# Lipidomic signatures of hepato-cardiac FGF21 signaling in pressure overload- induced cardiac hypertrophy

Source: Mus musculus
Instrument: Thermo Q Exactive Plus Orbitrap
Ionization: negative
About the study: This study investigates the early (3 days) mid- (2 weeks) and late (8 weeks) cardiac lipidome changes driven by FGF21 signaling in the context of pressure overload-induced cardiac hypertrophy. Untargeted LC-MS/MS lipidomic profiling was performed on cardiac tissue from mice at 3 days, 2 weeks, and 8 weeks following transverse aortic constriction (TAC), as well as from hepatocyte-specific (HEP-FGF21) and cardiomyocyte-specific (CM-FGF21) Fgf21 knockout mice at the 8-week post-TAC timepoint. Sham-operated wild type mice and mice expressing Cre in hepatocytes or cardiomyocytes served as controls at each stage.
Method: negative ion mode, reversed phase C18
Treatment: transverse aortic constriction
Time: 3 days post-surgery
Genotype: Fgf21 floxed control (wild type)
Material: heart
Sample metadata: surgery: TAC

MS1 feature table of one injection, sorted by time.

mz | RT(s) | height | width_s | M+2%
883.455 | 783 | 1.0e5 | 5 | -
455.014 | 783 | 8.9e4 | 146 | -
479.034 | 783 | 7.9e4 | 137 | -
611.034 | 783 | 7.6e4 | 147 | -
255.006 | 783 | 6.3e4 | 99 | -
473.283 | 784 | 1.8e5 | 23 | -
782.572 | 784 | 1.7e5 | 6 | -
812.544 | 784 | 1.4e5 | 7 | -
1490.118 | 784 | 1.4e5 | 4 | -
200.997 | 784 | 1.2e5 | 243 | -
303.008 | 784 | 9.0e4 | 75 | -
289.012 | 784 | 8.1e4 | 142 | -
523.040 | 784 | 7.1e4 | 18 | -
597.019 | 784 | 6.4e4 | 139 | -
545.043 | 784 | 6.3e4 | 47 | -
892.487 | 784 | 2.5e5 | 6 | -
890.629 | 784 | 1.6e5 | 6 | -
298.996 | 784 | 7.1e4 | 194 | -
403.002 | 784 | 7.0e4 | 17 | -
287.013 | 784 | 7.0e4 | 89 | -
698.550 | 785 | 3.1e5 | 6 | -
760.566 | 785 | 1.9e5 | 7 | -
245.004 | 785 | 8.6e4 | 16 | -
543.047 | 785 | 7.8e4 | 39 | -
389.006 | 785 | 7.4e4 | 133 | -
868.645 | 785 | 6.8e4 | 6 | -
866.593 | 786 | 1.0e5 | 13 | -
218.988 | 787 | 1.5e5 | 161 | -
766.540 | 787 | 1.2e5 | 24 | -
774.545 | 788 | 2.1e5 | 24 | -
804.593 | 788 | 1.3e5 | 6 | -
896.639 | 788 | 7.6e4 | 5 | -
431.033 | 788 | 6.6e4 | 152 | -
653.548 | 789 | 3.2e5 | 4 | -
1355.842 | 789 | 2.9e5 | 4 | -
965.576 | 789 | 2.4e5 | 6 | -
757.626 | 789 | 2.3e5 | 6 | -
920.640 | 789 | 2.2e5 | 6 | -
967.638 | 789 | 1.7e5 | 4 | -
966.635 | 789 | 1.6e5 | 5 | -
943.500 | 789 | 1.4e5 | 5 | -
869.648 | 789 | 8.3e4 | 8 | -
509.024 | 789 | 7.5e4 | 218 | -
537.018 | 789 | 7.1e4 | 156 | -
433.049 | 789 | 6.6e4 | 190 | -
807.617 | 789 | 2.3e5 | 6 | 38
834.635 | 789 | 1.8e5 | 6 | -
757.613 | 789 | 1.8e5 | 8 | -
626.548 | 789 | 1.7e5 | 10 | -
826.643 | 789 | 1.7e5 | 4 | -
677.546 | 789 | 1.3e5 | 7 | -
868.609 | 789 | 9.6e4 | 11 | -
746.514 | 789 | 8.3e4 | 30 | -
855.596 | 789 | 7.8e4 | 17 | -
633.037 | 789 | 7.1e4 | 247 | -
164.894 | 789 | 6.2e4 | 16 | -
850.561 | 790 | 2.2e5 | 26 | -
870.497 | 790 | 1.3e5 | 6 | -
816.577 | 790 | 8.3e4 | 19 | -
835.534 | 790 | 8.1e4 | 12 | -
754.577 | 791 | 2.4e5 | 5 | -
842.593 | 791 | 1.7e5 | 13 | -
919.501 | 791 | 1.5e5 | 5 | -
212.997 | 791 | 1.0e5 | 9 | -
767.544 | 791 | 8.4e4 | 13 | -
878.593 | 792 | 3.1e5 | 27 | -
612.558 | 792 | 2.9e5 | 3 | -
790.598 | 792 | 2.9e5 | 8 | -
854.593 | 792 | 1.2e5 | 18 | -
868.644 | 792 | 9.8e4 | 7 | -
911.659 | 792 | 8.8e4 | 4 | -
559.022 | 792 | 7.3e4 | 151 | -
180.988 | 793 | 1.1e5 | 85 | -
846.604 | 794 | 2.2e5 | 3 | -
189.007 | 794 | 6.4e4 | 24 | -
161.893 | 794 | 6.3e4 | 16 | -
869.676 | 794 | 2.6e5 | 5 | -
766.577 | 794 | 1.3e5 | 5 | -
816.614 | 795 | 3.3e5 | 9 | -
681.526 | 795 | 2.7e5 | 3 | -
481.333 | 795 | 1.7e5 | 14 | -
908.640 | 795 | 1.4e5 | 5 | -
399.010 | 795 | 9.2e4 | 29 | -
977.522 | 795 | 8.4e4 | 5 | -
527.035 | 795 | 8.0e4 | 30 | -
505.333 | 795 | 7.2e4 | 20 | -
878.501 | 796 | 3.1e5 | 3 | -
870.564 | 796 | 2.6e5 | 6 | -
928.519 | 796 | 2.0e5 | 3 | -
900.508 | 796 | 1.2e5 | 3 | -
634.562 | 796 | 8.7e4 | 10 | -
421.012 | 796 | 7.9e4 | 117 | -
271.001 | 796 | 7.2e4 | 118 | -
637.033 | 796 | 6.7e4 | 5 | -
477.038 | 796 | 6.4e4 | 24 | -
381.020 | 796 | 6.3e4 | 11 | -
957.638 | 797 | 1.1e5 | 9 | -
649.033 | 797 | 7.6e4 | 5 | -
413.026 | 797 | 7.6e4 | 60 | -
808.586 | 798 | 2.4e5 | 4 | -
885.643 | 798 | 1.3e5 | 7 | -
783.641 | 798 | 1.3e5 | 5 | -
927.506 | 798 | 1.1e5 | 5 | -
833.632 | 798 | 9.8e4 | 3 | -
583.533 | 798 | 7.0e4 | 11 | -
941.477 | 798 | 7.0e4 | 7 | -
591.028 | 798 | 6.9e4 | 25 | -
860.651 | 798 | 6.8e4 | 5 | -
1178.780 | 798 | 2.4e5 | 3 | -
992.591 | 798 | 1.6e5 | 8 | -
1235.751 | 798 | 1.4e5 | 9 | -
614.529 | 798 | 1.3e5 | 3 | -
459.328 | 798 | 1.1e5 | 5 | -
391.002 | 798 | 9.2e4 | 166 | -
991.592 | 798 | 8.0e4 | 8 | -
397.031 | 798 | 7.7e4 | 189 | -
411.010 | 798 | 7.0e4 | 21 | -
190.993 | 798 | 6.6e4 | 9 | -
764.551 | 799 | 2.6e5 | 3 | -
212.997 | 799 | 8.8e4 | 8 | -
612.558 | 800 | 2.3e5 | 4 | -
1211.752 | 800 | 2.0e5 | 6 | 28
910.656 | 800 | 1.9e5 | 5 | -
822.600 | 800 | 1.6e5 | 7 | -
732.556 | 801 | 2.5e5 | 4 | -
198.864 | 801 | 1.7e5 | 8 | -
673.575 | 801 | 1.2e5 | 5 | -
775.585 | 801 | 1.1e5 | 3 | -
1236.755 | 801 | 1.1e5 | 8 | -
332.999 | 801 | 7.9e4 | 101 | -
385.012 | 801 | 7.4e4 | 45 | -
712.566 | 802 | 2.7e5 | 5 | -
215.845 | 802 | 1.3e5 | 7 | -
851.474 | 802 | 1.1e5 | 4 | -
868.609 | 802 | 9.9e4 | 7 | -
243.953 | 802 | 8.8e4 | 5 | -
245.004 | 802 | 8.1e4 | 24 | -
445.012 | 802 | 7.8e4 | 216 | -
872.640 | 803 | 2.6e5 | 10 | -
259.901 | 803 | 1.2e5 | 6 | -
802.471 | 803 | 1.2e5 | 3 | -
202.856 | 803 | 8.5e4 | 7 | -
238.995 | 803 | 7.2e4 | 15 | -
161.912 | 803 | 6.4e4 | 4 | -
212.910 | 804 | 2.9e5 | 9 | -
928.621 | 804 | 2.8e5 | 3 | -
708.616 | 804 | 6.6e4 | 3 | -
960.646 | 805 | 2.8e5 | 3 | -
868.645 | 805 | 2.8e5 | 5 | -
676.589 | 805 | 2.6e5 | 3 | -
877.490 | 805 | 2.3e5 | 5 | -
873.643 | 805 | 1.4e5 | 11 | -
894.661 | 805 | 1.4e5 | 7 | -
834.531 | 805 | 1.0e5 | 26 | -
876.492 | 805 | 9.7e4 | 4 | -
230.988 | 805 | 8.1e4 | 36 | -
770.573 | 805 | 7.7e4 | 7 | -
485.025 | 805 | 7.2e4 | 21 | -
819.661 | 806 | 3.4e5 | 5 | -
960.670 | 806 | 3.3e5 | 5 | -
796.587 | 806 | 2.6e5 | 6 | -
762.603 | 806 | 1.8e5 | 7 | -
609.039 | 806 | 6.4e4 | 34 | -
774.581 | 807 | 2.5e5 | 6 | -
927.506 | 807 | 2.5e5 | 4 | -
828.487 | 807 | 2.4e5 | 5 | -
633.558 | 807 | 1.6e5 | 13 | -
481.013 | 807 | 6.9e4 | 18 | -
679.059 | 807 | 6.2e4 | 63 | -
878.500 | 808 | 3.4e5 | 5 | -
847.647 | 808 | 3.3e5 | 5 | -
822.604 | 808 | 3.1e5 | 5 | -
874.665 | 808 | 3.0e5 | 4 | -
925.663 | 808 | 2.9e5 | 4 | -
1005.607 | 808 | 2.8e5 | 4 | -
582.530 | 808 | 2.8e5 | 24 | -
830.609 | 808 | 1.8e5 | 7 | -
911.626 | 808 | 9.6e4 | 5 | -
565.012 | 808 | 7.1e4 | 48 | -
367.004 | 808 | 6.7e4 | 64 | -
704.561 | 809 | 2.8e5 | 5 | -
808.586 | 809 | 2.4e5 | 7 | -
515.015 | 809 | 1.0e5 | 84 | -
467.014 | 809 | 7.4e4 | 57 | -
363.010 | 809 | 6.4e4 | 75 | -
639.029 | 809 | 6.3e4 | 40 | -
885.610 | 810 | 2.1e5 | 4 | -
784.588 | 810 | 1.4e5 | 13 | -
824.632 | 810 | 8.7e4 | 6 | -
673.051 | 810 | 8.6e4 | 5 | -
187.977 | 810 | 8.3e4 | 9 | -
565.049 | 810 | 8.3e4 | 78 | -
625.050 | 810 | 6.5e4 | 86 | -
173.044 | 810 | 6.2e4 | 9 | -
863.687 | 811 | 3.0e5 | 5 | -
844.644 | 811 | 2.9e5 | 8 | -
700.610 | 811 | 2.2e5 | 3 | -
547.022 | 811 | 9.3e4 | 120 | -
207.004 | 811 | 7.1e4 | 69 | -
497.025 | 812 | 1.1e5 | 54 | -
171.019 | 812 | 7.3e4 | 256 | -
350.989 | 812 | 6.7e4 | 33 | -
870.658 | 813 | 7.7e4 | 9 | -
427.021 | 813 | 7.5e4 | 61 | -
545.043 | 813 | 7.0e4 | 33 | -
575.016 | 813 | 6.6e4 | 7 | -
686.577 | 814 | 1.8e5 | 4 | -
974.616 | 814 | 9.2e4 | 8 | -
527.035 | 814 | 8.5e4 | 39 | -
505.012 | 814 | 8.4e4 | 115 | -
511.040 | 814 | 8.3e4 | 45 | -
349.014 | 814 | 7.7e4 | 15 | -
541.031 | 814 | 7.3e4 | 181 | -
307.003 | 814 | 6.8e4 | 53 | -
221.004 | 814 | 6.7e4 | 35 | -
336.994 | 814 | 6.3e4 | 38 | -
883.693 | 814 | 2.7e5 | 5 | 20
152.996 | 814 | 1.3e5 | 19 | -
1009.570 | 814 | 1.2e5 | 6 | -
800.555 | 814 | 9.5e4 | 4 | -
197.002 | 814 | 8.7e4 | 57 | -
902.507 | 814 | 8.0e4 | 4 | -
903.507 | 815 | 1.7e5 | 5 | -
854.503 | 815 | 1.4e5 | 5 | -
833.612 | 815 | 1.0e5 | 14 | -
475.022 | 815 | 6.4e4 | 6 | -
816.593 | 816 | 3.0e5 | 5 | -
222.884 | 816 | 2.9e5 | 3 | -
769.624 | 816 | 2.7e5 | 4 | -
369.000 | 816 | 9.0e4 | 60 | -
433.049 | 816 | 7.1e4 | 6 | -
513.019 | 816 | 7.0e4 | 34 | -
804.577 | 816 | 6.7e4 | 6 | -
792.593 | 816 | 6.4e4 | 3 | -
870.624 | 817 | 1.4e5 | 15 | -
797.658 | 817 | 1.1e5 | 3 | -
395.015 | 817 | 7.2e4 | 72 | -
743.609 | 817 | 2.3e5 | 5 | -
385.011 | 817 | 7.5e4 | 83 | -
559.021 | 817 | 6.5e4 | 36 | -
910.656 | 819 | 1.9e5 | 6 | -
936.672 | 819 | 1.6e5 | 6 | -
273.017 | 819 | 1.3e5 | 69 | -
1213.768 | 819 | 1.3e5 | 8 | -
592.560 | 819 | 1.2e5 | 4 | -
152.996 | 819 | 9.0e4 | 42 | -
519.027 | 819 | 8.1e4 | 110 | -
154.991 | 819 | 7.5e4 | 174 | -
174.998 | 819 | 6.8e4 | 66 | -
592.570 | 820 | 2.7e5 | 4 | -
750.557 | 820 | 2.0e5 | 4 | -
241.010 | 820 | 1.6e5 | 222 | -
423.008 | 820 | 1.1e5 | 66 | -
212.997 | 820 | 9.1e4 | 8 | -
224.998 | 820 | 7.3e4 | 58 | -
531.027 | 820 | 6.8e4 | 78 | -
305.003 | 820 | 6.8e4 | 13 | -
595.023 | 821 | 6.4e4 | 17 | -
670.600 | 822 | 2.3e5 | 5 | -
201.858 | 822 | 2.2e5 | 9 | -
726.582 | 822 | 1.8e5 | 9 | -
921.517 | 822 | 1.6e5 | 6 | -
872.513 | 822 | 1.6e5 | 5 | -
198.864 | 822 | 1.2e5 | 8 | -
716.561 | 822 | 1.1e5 | 4 | -
920.518 | 822 | 9.7e4 | 4 | -
894.624 | 822 | 9.1e4 | 9 | -
202.856 | 822 | 6.2e4 | 8 | -
682.600 | 823 | 1.4e5 | 3 | -
187.106 | 823 | 6.3e4 | 73 | -
680.576 | 824 | 3.4e5 | 4 | -
758.595 | 824 | 2.8e5 | 6 | -
912.672 | 824 | 2.7e5 | 7 | -
818.630 | 824 | 2.4e5 | 6 | -
245.004 | 824 | 7.3e4 | 15 | -
295.002 | 824 | 6.5e4 | 78 | -
742.577 | 825 | 1.2e5 | 8 | -
337.030 | 825 | 1.1e5 | 53 | -
315.008 | 825 | 8.6e4 | 185 | -
365.025 | 825 | 8.4e4 | 60 | -
212.997 | 825 | 8.4e4 | 12 | -
264.991 | 825 | 8.0e4 | 307 | -
621.038 | 825 | 7.6e4 | 40 | -
413.006 | 825 | 7.3e4 | 124 | -
321.018 | 825 | 6.9e4 | 71 | -
737.595 | 825 | 6.8e4 | 6 | -
399.027 | 825 | 6.7e4 | 76 | -
397.011 | 825 | 6.4e4 | 37 | -
597.056 | 825 | 6.2e4 | 57 | -
618.585 | 826 | 3.3e5 | 3 | -
656.557 | 826 | 3.3e5 | 3 | -
686.577 | 826 | 3.2e5 | 3 | -
776.573 | 826 | 2.7e5 | 4 | -
218.988 | 826 | 1.5e5 | 22 | -
209.004 | 826 | 1.2e5 | 68 | -
305.023 | 826 | 1.1e5 | 73 | -
303.008 | 826 | 8.6e4 | 23 | -
481.013 | 826 | 8.3e4 | 14 | -
223.019 | 826 | 7.8e4 | 192 | -
189.007 | 826 | 7.3e4 | 21 | -
634.562 | 826 | 7.3e4 | 17 | -
533.006 | 826 | 6.6e4 | 16 | -
156.980 | 826 | 3.1e5 | 64 | -
807.612 | 826 | 1.7e5 | 5 | -
308.998 | 826 | 1.0e5 | 76 | -
529.031 | 826 | 9.2e4 | 24 | -
727.585 | 826 | 8.9e4 | 6 | -
1005.730 | 826 | 8.7e4 | 3 | -
353.005 | 826 | 7.9e4 | 239 | -
255.006 | 826 | 6.4e4 | 39 | -
347.014 | 826 | 6.4e4 | 17 | -
247.020 | 826 | 6.3e4 | 28 | -
212.910 | 827 | 2.6e5 | 17 | -
948.672 | 827 | 1.0e5 | 6 | -
215.845 | 827 | 7.1e4 | 12 | -
243.953 | 827 | 6.8e4 | 9 | -
665.044 | 827 | 6.5e4 | 67 | -
435.028 | 827 | 6.2e4 | 70 | -
907.695 | 828 | 2.0e5 | 7 | -
854.673 | 828 | 1.2e5 | 5 | -
257.005 | 828 | 8.1e4 | 25 | -
187.977 | 829 | 6.4e4 | 4 | -
862.666 | 830 | 3.5e5 | 6 | 13
785.645 | 830 | 3.4e5 | 6 | -
993.608 | 830 | 3.3e5 | 7 | -
785.658 | 830 | 3.2e5 | 5 | -
198.941 | 830 | 1.8e5 | 108 | -
340.860 | 830 | 9.9e4 | 12 | -
899.628 | 830 | 7.5e4 | 5 | -
224.995 | 830 | 7.4e4 | 106 | -
499.021 | 830 | 6.9e4 | 44 | -
245.004 | 830 | 6.3e4 | 8 | -
874.656 | 831 | 2.0e5 | 10 | -
848.639 | 831 | 1.1e5 | 8 | -
626.549 | 831 | 8.4e4 | 9 | -
782.609 | 831 | 7.7e4 | 5 | -
463.039 | 831 | 7.1e4 | 6 | -
695.505 | 832 | 1.8e5 | 19 | -
567.028 | 832 | 6.4e4 | 17 | -
677.546 | 832 | 6.3e4 | 4 | -
751.567 | 832 | 3.1e5 | 6 | -
720.578 | 832 | 9.9e4 | 3 | -
371.015 | 832 | 8.1e4 | 54 | -
1024.740 | 832 | 7.7e4 | 4 | -
453.018 | 832 | 7.5e4 | 54 | -
281.006 | 832 | 7.3e4 | 48 | -
800.610 | 832 | 7.1e4 | 5 | -
343.853 | 832 | 6.6e4 | 24 | -
563.016 | 832 | 6.3e4 | 22 | -
669.580 | 833 | 2.0e5 | 3 | -
355.020 | 833 | 1.7e5 | 84 | -
200.119 | 833 | 8.5e4 | 91 | -
212.997 | 833 | 7.2e4 | 6 | -
485.025 | 833 | 6.3e4 | 71 | -
433.049 | 833 | 6.2e4 | 71 | -
860.619 | 834 | 2.3e5 | 4 | -
202.939 | 834 | 2.3e5 | 110 | -
754.566 | 834 | 1.7e5 | 3 | -
230.987 | 834 | 8.2e4 | 19 | -
245.004 | 835 | 7.8e4 | 5 | -
1180.796 | 835 | 2.3e5 | 3 | 31
206.972 | 835 | 8.8e4 | 113 | -
830.674 | 836 | 1.6e5 | 3 | -
944.652 | 836 | 9.2e4 | 3 | -
159.893 | 836 | 7.1e4 | 73 | -
757.624 | 837 | 1.1e5 | 4 | -
727.622 | 837 | 8.0e4 | 4 | -
792.583 | 838 | 3.3e5 | 4 | -
799.596 | 838 | 2.6e5 | 6 | -
203.940 | 838 | 1.3e5 | 111 | -
858.625 | 838 | 1.1e5 | 16 | -
245.895 | 838 | 1.0e5 | 10 | -
212.997 | 838 | 8.2e4 | 6 | -
541.031 | 838 | 6.5e4 | 32 | -
243.899 | 838 | 2.8e5 | 10 | -
720.578 | 838 | 1.6e5 | 4 | -
194.988 | 838 | 1.1e5 | 163 | -
760.588 | 838 | 9.2e4 | 4 | -
245.004 | 838 | 6.7e4 | 4 | -
198.864 | 839 | 2.6e5 | 10 | -
642.561 | 839 | 2.3e5 | 4 | -
786.603 | 839 | 2.2e5 | 7 | -
808.625 | 839 | 1.8e5 | 5 | -
215.845 | 839 | 1.5e5 | 13 | -
340.941 | 839 | 7.2e4 | 11 | -
307.905 | 839 | 6.5e4 | 15 | -
846.661 | 840 | 2.1e5 | 11 | -
401.881 | 840 | 1.2e5 | 10 | -
219.832 | 840 | 1.1e5 | 11 | -
161.912 | 840 | 8.8e4 | 10 | -
800.598 | 840 | 7.3e4 | 5 | -
259.901 | 841 | 2.0e5 | 11 | -
859.664 | 841 | 1.6e5 | 3 | -
199.850 | 841 | 1.6e5 | 12 | -
202.856 | 841 | 1.5e5 | 11 | -
217.878 | 841 | 1.5e5 | 10 | -
1055.734 | 841 | 1.4e5 | 4 | -
244.897 | 841 | 1.3e5 | 10 | -
701.606 | 841 | 1.3e5 | 6 | -
824.621 | 841 | 1.1e5 | 3 | -
